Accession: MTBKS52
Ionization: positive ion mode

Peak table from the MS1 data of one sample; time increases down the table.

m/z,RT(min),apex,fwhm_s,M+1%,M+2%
420.322,17.34,2.1e1,4,-,-
566.555,17.34,9.4e1,5,-,-
602.557,17.34,8.2e1,41,-,-
588.539,17.34,6.1e1,6,-,-
663.646,17.34,5.9e1,10,-,-
710.677,17.34,5.4e1,6,-,-
528.546,17.34,3.3e1,10,-,-
304.973,17.34,3.1e1,9,-,-
717.698,17.34,2.6e1,4,-,-
550.528,17.35,7.8e1,25,-,-
680.695,17.35,6.1e1,4,-,-
430.914,17.35,6.1e1,21,-,-
628.575,17.35,5.7e1,10,-,-
668.617,17.35,5.6e1,3,-,-
643.572,17.35,5.4e1,4,-,-
686.655,17.35,4.9e1,5,-,-
700.650,17.35,4.3e1,4,-,-
561.512,17.35,3.9e1,6,-,-
737.775,17.35,2.3e1,7,-,-
750.511,17.35,2.2e1,5,-,-
519.456,17.35,2.1e1,8,-,-
631.592,17.36,5.7e1,8,-,-
522.497,17.36,5.1e1,3,-,-
129.988,17.36,5.1e1,8,-,-
547.502,17.36,3.9e1,6,-,-
823.532,17.36,3.8e1,8,-,-
865.621,17.36,3.1e1,3,-,-
498.896,17.36,2.7e1,12,-,-
355.290,17.36,2.6e1,3,-,-
664.658,17.37,8.9e1,5,-,-
652.655,17.37,8.0e1,9,-,-
692.681,17.37,7.9e1,17,-,-
603.555,17.37,6.0e1,22,-,-
659.623,17.37,5.4e1,6,-,-
744.701,17.37,5.3e1,4,-,-
362.928,17.37,4.7e1,12,-,-
643.590,17.37,4.3e1,6,-,-
683.619,17.37,4.1e1,8,-,-
571.489,17.37,3.3e1,5,-,-
537.511,17.37,3.2e1,5,-,-
498.500,17.37,3.2e1,7,-,-
557.472,17.37,2.7e1,5,-,-
742.713,17.37,2.7e1,6,-,-
853.444,17.37,2.6e1,2,-,-
816.597,17.37,2.5e1,4,-,-
875.670,17.37,2.1e1,4,-,-
676.663,17.38,9.1e1,35,-,-
265.961,17.38,8.1e1,8,-,-
678.668,17.38,8.0e1,14,-,-
688.662,17.38,7.6e1,11,-,-
675.650,17.38,5.2e1,7,-,-
551.531,17.38,4.7e1,24,-,-
455.307,17.38,4.1e1,10,-,-
583.596,17.38,3.9e1,4,-,-
570.595,17.38,3.7e1,5,-,-
613.531,17.38,3.7e1,3,-,-
639.543,17.38,2.7e1,5,-,-
719.732,17.38,2.6e1,5,-,-
511.497,17.38,2.1e1,4,-,-
505.447,17.38,2.1e1,4,-,-
630.583,17.39,8.5e1,19,-,-
352.357,17.39,7.5e1,3,-,-
576.535,17.39,7.3e1,3,-,-
718.708,17.39,6.3e1,14,-,-
399.303,17.39,3.8e1,8,-,-
558.502,17.39,3.6e1,8,-,-
525.512,17.39,3.5e1,16,-,-
712.662,17.39,3.5e1,4,-,-
726.689,17.39,3.3e1,3,-,-
773.772,17.39,2.2e1,4,-,-
656.597,17.39,6.1e1,7,-,-
553.545,17.39,4.5e1,12,-,-
546.501,17.39,4.5e1,3,-,-
655.590,17.39,4.5e1,6,-,-
750.725,17.39,4.0e1,8,-,-
573.508,17.39,3.3e1,8,-,-
630.589,17.40,6.2e1,5,-,-
574.528,17.40,6.1e1,28,-,-
642.585,17.40,6.0e1,3,-,-
567.563,17.40,5.6e1,7,-,-
684.636,17.40,5.4e1,6,-,-
673.635,17.40,5.2e1,3,-,-
687.523,17.40,2.9e1,6,-,-
667.690,17.40,2.7e1,5,-,-
433.328,17.40,2.4e1,11,-,-
666.677,17.41,6.7e1,3,-,-
581.580,17.41,6.5e1,16,-,-
588.549,17.41,6.5e1,15,-,-
657.613,17.41,5.1e1,5,-,-
601.530,17.41,4.9e1,7,-,-
728.670,17.41,4.5e1,5,-,-
669.615,17.41,4.1e1,10,-,-
532.477,17.41,3.6e1,7,-,-
419.309,17.41,3.5e1,4,-,-
533.469,17.41,3.2e1,8,-,-
338.343,17.42,7.6e1,3,28,-
562.531,17.42,7.2e1,18,-,-
645.495,17.42,5.8e1,5,-,-
710.653,17.42,4.6e1,4,-,-
482.462,17.42,2.9e1,4,-,-
579.556,17.43,7.5e1,7,-,-
690.672,17.43,6.3e1,3,-,-
672.633,17.43,6.3e1,9,-,-
933.496,17.43,5.9e1,6,64,-
520.486,17.43,3.8e1,6,-,-
586.528,17.43,3.6e1,6,-,-
572.519,17.43,3.5e1,7,-,-
700.529,17.43,3.3e1,3,-,-
1069.464,17.43,3.2e1,3,-,-
616.459,17.43,2.8e1,8,-,-
820.580,17.44,8.8e1,3,-,-
765.436,17.44,8.3e1,3,-,-
1221.744,17.44,6.5e1,4,70,-
549.513,17.44,4.5e1,30,-,-
705.375,17.44,3.9e1,3,-,-
693.706,17.44,3.3e1,5,-,-
830.588,17.44,3.3e1,4,-,-
535.489,17.44,3.1e1,5,-,-
653.668,17.44,2.9e1,3,-,-
907.508,17.44,2.7e1,4,-,-
899.608,17.44,2.4e1,4,-,-
882.486,17.44,2.3e1,2,-,-
727.470,17.44,2.3e1,4,-,-
1001.478,17.45,8.3e1,4,-,-
845.584,17.45,8.0e1,3,-,-
805.484,17.45,6.8e1,4,-,-
656.603,17.45,5.9e1,4,-,-
839.456,17.45,5.0e1,3,-,-
521.481,17.45,3.0e1,17,-,-
691.689,17.45,2.9e1,4,-,-
146.979,17.45,2.2e1,4,-,-
536.512,17.45,6.7e1,22,-,-
548.510,17.45,6.3e1,22,-,-
511.493,17.45,2.9e1,4,-,-
754.704,17.45,2.8e1,4,-,-
554.558,17.46,7.2e1,23,-,-
649.637,17.46,6.3e1,8,-,-
702.669,17.46,6.0e1,6,-,-
674.651,17.47,7.7e1,31,-,-
576.544,17.47,7.4e1,23,-,-
626.572,17.47,5.9e1,8,-,-
561.517,17.47,5.2e1,6,-,-
714.674,17.47,4.4e1,11,-,-
570.478,17.47,2.6e1,3,-,-
506.466,17.47,2.3e1,4,-,-
610.617,17.48,8.9e1,13,-,-
688.651,17.48,8.6e1,13,-,-
621.605,17.48,8.0e1,47,-,-
590.555,17.48,7.5e1,8,-,-
658.619,17.48,6.9e1,9,-,-
605.573,17.48,6.6e1,20,-,-
642.593,17.48,6.5e1,11,-,-
696.639,17.48,6.0e1,6,-,-
961.578,17.48,4.4e1,7,-,-
537.519,17.48,4.4e1,4,-,-
413.264,17.48,4.1e1,10,-,-
570.591,17.48,3.6e1,5,-,-
542.562,17.48,3.1e1,6,-,-
853.464,17.48,2.7e1,5,-,-
102.091,17.48,2.4e1,15,-,-
552.543,17.49,8.9e1,31,53,-
609.608,17.49,7.6e1,13,-,-
588.538,17.49,6.0e1,3,-,-
730.706,17.49,4.3e1,17,-,-
546.491,17.49,4.0e1,3,-,-
544.485,17.49,2.6e1,6,-,-
265.964,17.50,9.4e1,7,-,-
637.633,17.50,6.8e1,5,-,-
633.609,17.50,6.3e1,4,-,-
961.567,17.50,5.1e1,6,-,-
629.566,17.50,5.1e1,10,-,-
716.673,17.50,5.0e1,8,-,-
524.518,17.50,4.7e1,4,-,-
685.631,17.50,4.7e1,12,-,-
557.458,17.50,3.2e1,4,-,-
527.542,17.50,2.7e1,5,-,-
519.465,17.50,2.5e1,4,-,-
664.664,17.50,9.5e1,12,-,-
568.579,17.50,7.8e1,15,48,46
591.558,17.50,6.5e1,11,-,-
645.595,17.50,6.5e1,21,-,-
706.692,17.50,6.4e1,5,-,-
647.621,17.50,6.1e1,5,-,-
670.622,17.50,4.5e1,6,-,-
556.581,17.50,4.5e1,10,-,-
575.521,17.50,4.0e1,6,-,-
598.614,17.50,4.0e1,5,-,-
512.519,17.50,3.9e1,8,-,-
547.493,17.50,3.6e1,14,-,-
555.571,17.50,3.4e1,13,-,-
537.912,17.50,2.5e1,4,-,-
676.654,17.51,9.1e1,6,-,-
644.597,17.51,7.2e1,3,-,-
581.573,17.51,5.2e1,20,-,-
534.496,17.51,5.1e1,35,-,-
524.510,17.51,4.9e1,16,-,-
510.488,17.51,4.8e1,3,-,-
673.640,17.51,4.4e1,11,-,-
559.491,17.51,3.2e1,15,-,-
571.481,17.51,3.0e1,13,-,-
652.661,17.52,8.0e1,9,-,-
602.550,17.52,6.2e1,5,-,-
628.576,17.52,5.6e1,5,-,-
526.528,17.52,5.3e1,19,-,-
656.601,17.52,4.7e1,4,-,-
520.478,17.52,3.9e1,5,-,-
229.142,17.52,3.4e1,6,-,-
401.932,17.52,2.6e1,5,-,-
605.911,17.52,2.5e1,3,-,-
484.484,17.52,2.3e1,6,-,-
442.301,17.52,2.2e1,8,-,-
629.570,17.53,5.2e1,14,-,-
560.512,17.53,5.1e1,27,-,-
586.527,17.53,4.8e1,9,-,-
273.169,17.53,4.4e1,7,-,-
508.477,17.53,3.9e1,5,-,-
304.975,17.53,2.9e1,9,-,-
741.696,17.53,2.7e1,4,-,-
482.457,17.53,2.1e1,4,-,-
658.611,17.54,7.4e1,4,-,-
742.698,17.54,3.9e1,6,-,-
531.452,17.54,3.1e1,4,-,-
752.714,17.54,2.6e1,5,-,-
618.588,17.55,9.5e1,18,57,-
664.652,17.55,9.1e1,10,-,-
593.569,17.55,6.0e1,17,-,-
659.618,17.55,5.6e1,16,-,-
687.649,17.55,4.7e1,12,-,-
522.497,17.55,4.4e1,16,-,-
650.641,17.56,8.8e1,12,60,-
579.552,17.56,6.3e1,16,-,-
724.696,17.56,4.5e1,7,-,-
546.500,17.56,4.5e1,4,-,-
541.551,17.56,4.1e1,4,-,-
733.696,17.56,4.1e1,5,-,-
653.670,17.56,3.7e1,3,-,-
726.665,17.56,3.6e1,6,-,-
599.524,17.56,3.3e1,4,-,-
535.491,17.56,3.1e1,7,-,-
960.557,17.56,2.6e1,6,-,-
530.458,17.56,2.1e1,7,-,-
680.662,17.56,6.6e1,8,-,-
675.643,17.56,5.6e1,3,-,-
615.554,17.56,4.5e1,10,-,-
611.626,17.56,4.1e1,6,-,-
682.620,17.56,4.0e1,5,-,-
573.506,17.56,3.6e1,12,-,-
766.723,17.56,2.8e1,10,-,-
514.526,17.56,2.7e1,2,-,-
519.460,17.56,2.7e1,4,-,-
644.603,17.57,7.9e1,11,-,-
638.647,17.57,7.6e1,10,-,-
692.679,17.57,7.3e1,6,-,-
678.671,17.57,6.9e1,5,-,-
591.550,17.57,6.0e1,5,-,-
655.588,17.57,4.6e1,5,-,-
549.508,17.57,3.9e1,8,-,-
182.190,17.57,3.8e1,32,-,-
738.705,17.57,3.6e1,13,-,-
635.614,17.58,6.8e1,9,-,-
704.678,17.58,6.5e1,3,-,-
647.619,17.58,6.2e1,5,-,-
686.646,17.58,6.1e1,4,-,-
700.662,17.58,5.7e1,10,-,-
551.520,17.58,4.1e1,6,-,-
683.616,17.58,2.9e1,4,-,-
544.474,17.58,2.1e1,5,-,-
646.623,17.59,7.9e1,4,-,-
603.548,17.59,5.5e1,11,-,-
128.143,17.59,4.8e1,4,-,-
627.561,17.59,4.6e1,5,-,-
585.509,17.59,3.2e1,5,-,-
711.675,17.59,3.1e1,3,-,-
708.688,17.60,6.3e1,8,-,-
201.232,17.60,5.5e1,4,-,-
669.610,17.60,4.9e1,6,-,-
657.605,17.60,4.2e1,7,-,-
628.588,17.60,3.6e1,4,-,-
637.645,17.61,5.4e1,4,-,-
105.954,17.61,4.9e1,4,-,-
695.636,17.61,4.7e1,4,-,-
102.128,17.61,4.3e1,8,-,-
186.148,17.61,3.8e1,6,-,-
625.529,17.61,3.5e1,6,-,-
530.842,17.61,2.7e1,5,-,-
462.858,17.61,2.2e1,8,-,-
1022.650,17.61,3.5e1,3,-,-
537.509,17.61,3.2e1,6,-,-
546.490,17.61,3.2e1,4,-,-
528.541,17.61,2.7e1,9,-,-
654.585,17.62,3.9e1,4,-,-
609.595,17.63,5.4e1,5,-,-
441.303,17.63,4.9e1,7,-,-
671.600,17.63,4.3e1,5,-,-
229.141,17.63,3.3e1,5,-,-
1222.751,17.63,3.0e1,3,-,-
1113.725,17.63,2.2e1,4,-,-
129.987,17.64,5.4e1,14,-,-
600.533,17.64,4.7e1,6,-,-
750.722,17.64,4.4e1,3,-,-
959.569,17.64,4.2e1,7,-,-
612.639,17.64,3.6e1,3,-,-
215.125,17.64,2.8e1,7,-,-
763.743,17.64,2.2e1,5,-,-
822.520,17.65,6.0e1,3,46,-
746.709,17.65,4.3e1,11,-,-
622.436,17.65,4.2e1,3,-,-
693.684,17.65,4.0e1,5,-,-
776.749,17.65,2.8e1,8,-,-
569.585,17.65,2.5e1,5,-,-
141.138,17.65,2.2e1,4,-,-
672.619,17.66,6.4e1,4,-,-
577.542,17.66,5.7e1,10,-,-
637.638,17.66,5.6e1,5,-,-
326.872,17.66,2.4e1,8,-,-
635.877,17.66,2.4e1,3,-,-
518.461,17.66,2.1e1,6,-,-
802.773,17.67,6.0e1,5,-,-
661.635,17.67,5.1e1,3,-,-
628.563,17.67,4.7e1,7,-,-
642.582,17.67,4.5e1,3,-,-
572.503,17.67,4.3e1,8,-,-
977.763,17.67,3.0e1,5,-,-
1217.775,17.67,3.0e1,9,-,-
1181.736,17.67,2.4e1,4,-,-
559.482,17.67,2.4e1,3,-,-
809.863,17.67,6.9e1,8,-,-
1110.802,17.67,6.5e1,4,-,-
651.662,17.67,5.1e1,6,-,-
591.552,17.67,4.9e1,4,-,-
1006.742,17.67,4.9e1,4,-,-
1081.818,17.67,4.1e1,9,-,-
1314.752,17.67,3.7e1,4,-,-
1045.768,17.67,2.9e1,12,-,-
690.664,17.68,7.9e1,6,-,-
710.676,17.68,5.5e1,11,-,-
609.455,17.68,4.5e1,5,53,-
666.816,17.68,3.7e1,8,-,-
1222.756,17.68,3.0e1,7,-,-
1518.696,17.68,2.2e1,6,-,-
678.672,17.69,7.5e1,8,-,-
802.787,17.69,6.8e1,12,-,-
621.444,17.69,6.3e1,4,-,-
1178.769,17.69,5.7e1,7,-,-
1013.819,17.69,5.1e1,9,-,-
670.611,17.69,5.0e1,6,-,-
1246.770,17.69,4.6e1,5,-,-
587.518,17.69,4.2e1,15,-,-
687.643,17.69,4.1e1,6,-,-
1278.717,17.69,3.8e1,3,-,-
560.520,17.69,3.3e1,4,-,-
242.925,17.69,3.0e1,7,-,-
1008.784,17.69,2.3e1,5,-,-
692.667,17.70,8.9e1,8,-,-
1042.797,17.70,8.4e1,9,36,-
633.604,17.70,5.8e1,11,-,-
870.775,17.70,5.5e1,13,-,-
720.700,17.70,5.4e1,8,-,-
714.663,17.70,4.1e1,4,-,-
723.663,17.70,3.9e1,3,-,-
546.500,17.70,3.3e1,6,-,-
1414.650,17.70,2.8e1,7,-,-
597.506,17.70,2.8e1,5,-,-
294.940,17.70,2.4e1,5,-,-
690.680,17.71,6.6e1,3,-,-
568.578,17.71,6.6e1,6,-,-
877.840,17.71,6.5e1,8,-,-
945.830,17.71,6.3e1,6,-,-
656.599,17.71,5.7e1,4,-,-
605.891,17.71,5.2e1,5,-,-
557.471,17.71,2.3e1,3,-,-
673.885,17.72,6.7e1,12,-,-
596.608,17.72,6.7e1,15,-,-
605.897,17.72,6.1e1,7,-,-
732.714,17.72,5.9e1,5,-,-
724.686,17.72,4.9e1,8,-,-
614.558,17.72,4.6e1,9,-,-
695.641,17.72,4.6e1,3,-,-
1142.726,17.72,4.5e1,11,-,-
713.662,17.72,2.7e1,7,-,-
624.628,17.72,9.1e1,12,-,-
635.610,17.72,7.6e1,4,-,-
938.766,17.72,5.7e1,8,-,-
642.596,17.72,5.0e1,4,-,-
668.604,17.72,4.5e1,4,-,-
643.579,17.72,4.5e1,9,-,-
1006.753,17.72,4.3e1,7,-,-
841.800,17.72,2.9e1,6,-,-
446.887,17.72,2.5e1,5,-,-
651.520,17.72,2.5e1,5,-,-
1482.674,17.72,2.2e1,7,-,-
566.558,17.73,6.9e1,5,-,-
694.665,17.73,6.7e1,3,-,-
666.804,17.73,4.5e1,4,-,-
567.553,17.73,4.5e1,5,-,-
822.521,17.73,4.3e1,4,-,-
959.564,17.73,4.2e1,3,-,-
599.531,17.73,4.0e1,8,-,-
1210.724,17.73,3.5e1,5,-,-
586.522,17.73,3.3e1,4,-,-
